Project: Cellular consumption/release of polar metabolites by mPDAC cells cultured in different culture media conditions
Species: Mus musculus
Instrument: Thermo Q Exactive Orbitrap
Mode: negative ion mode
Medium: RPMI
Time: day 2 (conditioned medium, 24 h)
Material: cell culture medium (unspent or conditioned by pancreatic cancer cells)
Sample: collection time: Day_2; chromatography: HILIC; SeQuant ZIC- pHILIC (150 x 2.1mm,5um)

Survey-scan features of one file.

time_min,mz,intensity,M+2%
9.98,279.009,3.4e4,-
9.98,131.032,3.4e4,-
9.98,661.072,3.3e4,-
9.98,131.061,2.9e4,-
9.98,85.166,2.7e4,-
9.98,85.190,2.6e4,-
9.98,154.088,2.6e4,-
9.98,242.015,2.2e4,-
10.00,128.011,2.3e5,-
10.00,114.021,2.2e5,-
10.00,259.066,1.5e5,-
10.00,100.041,1.4e5,-
10.00,427.015,9.7e4,-
10.00,167.005,7.6e4,-
10.00,315.125,6.5e4,-
10.00,555.035,5.3e4,-
10.00,180.118,4.4e4,-
10.00,421.121,3.4e4,-
10.00,489.029,3.0e4,-
10.00,117.050,2.9e4,-
10.00,178.468,2.5e4,-
10.00,209.016,1.9e4,-
10.02,281.049,9.9e4,-
10.02,82.030,9.1e4,-
10.02,132.044,7.2e4,-
10.02,317.132,6.0e4,-
10.02,159.031,5.2e4,-
10.02,139.977,2.8e4,-
10.02,185.219,2.2e4,-
10.02,199.956,2.2e4,-
10.02,254.028,2.0e4,-
10.02,217.038,2.0e4,-
10.04,176.058,5.0e4,-
10.04,210.995,4.0e4,-
10.04,263.102,4.0e4,-
10.04,422.964,2.6e4,-
10.04,285.084,2.0e4,-
10.04,191.058,2.0e4,-
10.04,92.483,1.9e4,-
10.06,245.090,2.2e5,-
10.06,145.052,9.8e4,-
10.06,153.029,7.7e4,-
10.06,404.954,2.6e4,-
10.06,375.146,2.3e4,-
10.06,586.757,2.3e4,-
10.06,98.789,2.2e4,-
10.06,323.101,2.1e4,-
10.08,197.086,5.9e4,-
10.08,299.975,3.2e4,-
10.08,307.010,3.1e4,-
10.08,523.383,2.3e4,-
10.08,341.112,2.2e4,-
10.10,302.975,1.7e5,-
10.10,150.088,5.5e4,-
10.10,382.992,5.5e4,-
10.10,166.064,4.7e4,-
10.10,177.071,4.6e4,-
10.10,163.036,4.4e4,-
10.10,275.120,3.9e4,-
10.10,309.027,3.7e4,-
10.12,301.978,1.8e5,-
10.12,306.013,5.8e4,-
10.12,320.030,3.5e4,-
10.12,341.034,3.1e4,-
10.12,143.109,2.3e4,-
10.12,272.970,2.3e4,-
10.12,73.700,2.2e4,-
10.12,232.977,2.0e4,-
10.12,130.958,1.9e4,-
10.14,378.957,2.3e5,16
10.14,188.058,1.2e5,-
10.14,132.924,7.0e4,-
10.14,369.048,5.7e4,-
10.14,324.047,5.4e4,-
10.14,181.046,3.8e4,-
10.14,144.031,3.3e4,-
10.14,317.003,2.7e4,-
10.14,136.937,2.4e4,-
10.14,200.953,2.3e4,-
10.14,187.063,2.2e4,-
10.14,192.913,2.2e4,-
10.14,447.026,2.1e4,-
10.16,116.929,1.4e5,-
10.16,313.934,9.7e4,-
10.16,239.025,4.0e4,-
10.16,155.948,3.6e4,-
10.16,237.952,2.8e4,-
10.16,456.934,2.5e4,-
10.16,135.946,2.2e4,-
10.18,319.030,2.3e5,-
10.18,286.914,2.1e5,-
10.18,209.936,1.2e5,40
10.18,270.105,1.1e5,-
10.18,288.911,9.8e4,-
10.18,233.926,8.7e4,-
10.18,272.885,6.3e4,-
10.18,234.924,6.0e4,-
10.18,236.955,5.6e4,-
10.18,292.894,4.9e4,-
10.18,277.966,4.1e4,-
